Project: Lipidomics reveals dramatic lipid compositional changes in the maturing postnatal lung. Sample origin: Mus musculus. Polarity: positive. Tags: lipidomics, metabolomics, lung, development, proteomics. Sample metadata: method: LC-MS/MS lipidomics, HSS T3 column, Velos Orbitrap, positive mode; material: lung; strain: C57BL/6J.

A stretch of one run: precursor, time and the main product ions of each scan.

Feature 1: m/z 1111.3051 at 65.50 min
mz | Rel. Int.
---: | ---:
796.516 | 100
1093.867 | 48
797.753 | 46
1052.984 | 37
1068.169 | 37
766.583 | 35
529.496 | 27
841.663 | 25
1094.887 | 24
474.433 | 22
509.460 | 21
507.531 | 21
557.327 | 20
602.357 | 20
616.392 | 19
1079.733 | 19
1077.225 | 19
617.366 | 18

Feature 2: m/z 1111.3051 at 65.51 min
mz | Rel. Int.
---: | ---:
1051.819 | 100
795.584 | 65
1052.840 | 53
1092.904 | 50
556.358 | 46
616.358 | 38
1093.944 | 37
796.694 | 29
506.379 | 21
615.450 | 20
794.638 | 19
557.518 | 16
841.229 | 13
765.520 | 12
503.340 | 10
810.677 | 9
751.624 | 8
1033.927 | 8

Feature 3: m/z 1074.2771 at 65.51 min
mz | Rel. Int.
---: | ---:
237.077 | 100
239.074 | 36
238.078 | 33
223.062 | 6
240.076 | 5

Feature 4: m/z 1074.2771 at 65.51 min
mz | Rel. Int.
---: | ---:
237.027 | 100
238.985 | 47
238.031 | 42
311.045 | 13
357.052 | 12
431.113 | 9
313.056 | 8
373.093 | 8
355.131 | 8
240.063 | 7
342.974 | 7
312.106 | 7
387.159 | 7
535.089 | 7
371.124 | 7
356.074 | 7
266.997 | 6
447.172 | 6

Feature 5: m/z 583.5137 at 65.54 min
mz | Rel. Int.
---: | ---:
327.253 | 100
267.244 | 34
523.289 | 19
285.204 | 18
565.560 | 18
269.250 | 12
524.363 | 10
567.175 | 8
189.118 | 7
326.127 | 6
583.508 | 6
213.161 | 6
197.148 | 5
313.099 | 5

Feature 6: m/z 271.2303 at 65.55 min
mz | Rel. Int.
---: | ---:
215.117 | 100
214.177 | 55
177.141 | 36
190.127 | 34
191.203 | 31
229.234 | 30
201.096 | 27
178.177 | 26
176.147 | 26
175.174 | 24
94.101 | 24
160.079 | 23
189.137 | 21
95.077 | 21
162.093 | 20
93.098 | 20
161.068 | 19
174.141 | 18

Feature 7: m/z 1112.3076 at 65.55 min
mz | Rel. Int.
---: | ---:
1037.225 | 100
1065.410 | 50
1096.998 | 43
972.827 | 33
355.061 | 30
1055.970 | 28
1054.962 | 25
1068.072 | 24
639.576 | 24
909.322 | 23
757.879 | 23
913.800 | 20
813.700 | 19
669.238 | 18
266.987 | 17
783.144 | 17
962.906 | 16
1096.088 | 16

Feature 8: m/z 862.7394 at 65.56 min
mz | Rel. Int.
---: | ---:
589.478 | 100
575.511 | 44
591.510 | 30
845.681 | 29
565.458 | 26
563.457 | 18
597.483 | 9
617.485 | 9
721.633 | 8
549.492 | 6
547.475 | 6
567.501 | 6
827.699 | 5

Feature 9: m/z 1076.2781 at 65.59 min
mz | Rel. Int.
---: | ---:
237.077 | 100
239.074 | 64
238.078 | 45
240.075 | 16
223.062 | 8
241.070 | 6
225.058 | 5

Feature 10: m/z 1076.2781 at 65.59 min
mz | Rel. Int.
---: | ---:
237.018 | 100
239.061 | 88
238.103 | 71
240.035 | 28
313.045 | 19
373.096 | 18
357.082 | 14
355.052 | 12
241.089 | 12
312.069 | 12
358.078 | 10
610.134 | 10
268.973 | 10
461.164 | 10
343.027 | 9
430.103 | 9
359.092 | 9
311.146 | 9

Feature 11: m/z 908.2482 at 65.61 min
mz | Rel. Int.
---: | ---:
359.026 | 100
355.067 | 90
299.059 | 72
221.082 | 69
149.044 | 64
225.041 | 54
357.065 | 54
239.093 | 45
285.007 | 45
361.024 | 45
360.026 | 38
356.067 | 38
341.016 | 34
281.049 | 32
167.054 | 25
429.084 | 24
300.060 | 22
301.057 | 21

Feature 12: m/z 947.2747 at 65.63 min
mz | Rel. Int.
---: | ---:
386.251 | 100
432.266 | 37
883.764 | 33
690.816 | 27
597.362 | 18
888.866 | 17
433.168 | 17
928.868 | 15
282.220 | 14
575.593 | 14
682.419 | 13
344.347 | 12
415.386 | 11
667.616 | 11
368.168 | 10
331.186 | 10
360.353 | 10
734.971 | 8
